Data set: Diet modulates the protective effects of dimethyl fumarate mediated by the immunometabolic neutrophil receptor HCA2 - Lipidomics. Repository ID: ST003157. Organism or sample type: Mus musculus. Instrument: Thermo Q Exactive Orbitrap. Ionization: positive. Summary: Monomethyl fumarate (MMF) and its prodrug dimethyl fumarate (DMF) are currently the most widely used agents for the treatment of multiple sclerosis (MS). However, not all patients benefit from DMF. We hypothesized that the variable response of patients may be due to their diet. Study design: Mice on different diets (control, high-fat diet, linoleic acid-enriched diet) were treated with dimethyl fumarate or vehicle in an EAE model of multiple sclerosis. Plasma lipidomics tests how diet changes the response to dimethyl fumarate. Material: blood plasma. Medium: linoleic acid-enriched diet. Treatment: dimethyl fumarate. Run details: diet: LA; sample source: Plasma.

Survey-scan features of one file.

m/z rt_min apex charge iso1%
828.592 18.65 7.4e5 - -
1016.803 18.65 7.0e5 - -
359.551 18.65 6.2e5 - -
256.299 18.65 4.2e5 - -
549.486 18.70 7.9e6 - -
840.706 18.70 2.3e6 - -
841.711 18.70 2.1e6 - -
1278.351 18.70 1.4e6 - -
947.578 18.70 1.2e6 - -
1277.350 18.70 8.8e5 - -
743.544 18.70 8.0e5 - -
1015.564 18.70 7.4e5 - -
1003.564 18.70 5.4e5 - -
813.684 18.70 5.4e5 - -
1057.535 18.70 5.3e5 - -
551.498 18.70 5.0e5 - -
1540.269 18.70 3.8e5 1 109
1130.870 18.74 1.5e6 1 68
1355.206 18.74 1.2e6 - -
411.346 18.74 9.4e5 - -
466.396 18.74 4.5e5 - -
1490.256 18.79 1.1e7 1 111
1485.301 18.79 1.5e6 1 124
1511.316 18.79 7.3e5 - -
577.518 18.79 6.6e5 - -
747.651 18.79 6.6e5 1 53
895.676 18.79 3.5e5 - -
519.440 18.82 1.2e7 1 33
1516.272 18.82 6.8e6 1 112
814.690 18.82 5.7e6 1 64
785.605 18.82 4.9e6 - -
819.646 18.82 3.7e6 1 51
636.665 18.82 1.4e6 1 45
787.603 18.82 1.3e6 - -
573.487 18.82 9.5e5 1 39
806.695 18.82 8.6e5 1 47
837.618 18.82 8.5e5 - -
1156.887 18.82 7.0e5 1 87
1566.284 18.82 3.8e5 1 116
1041.580 18.82 3.6e5 - -
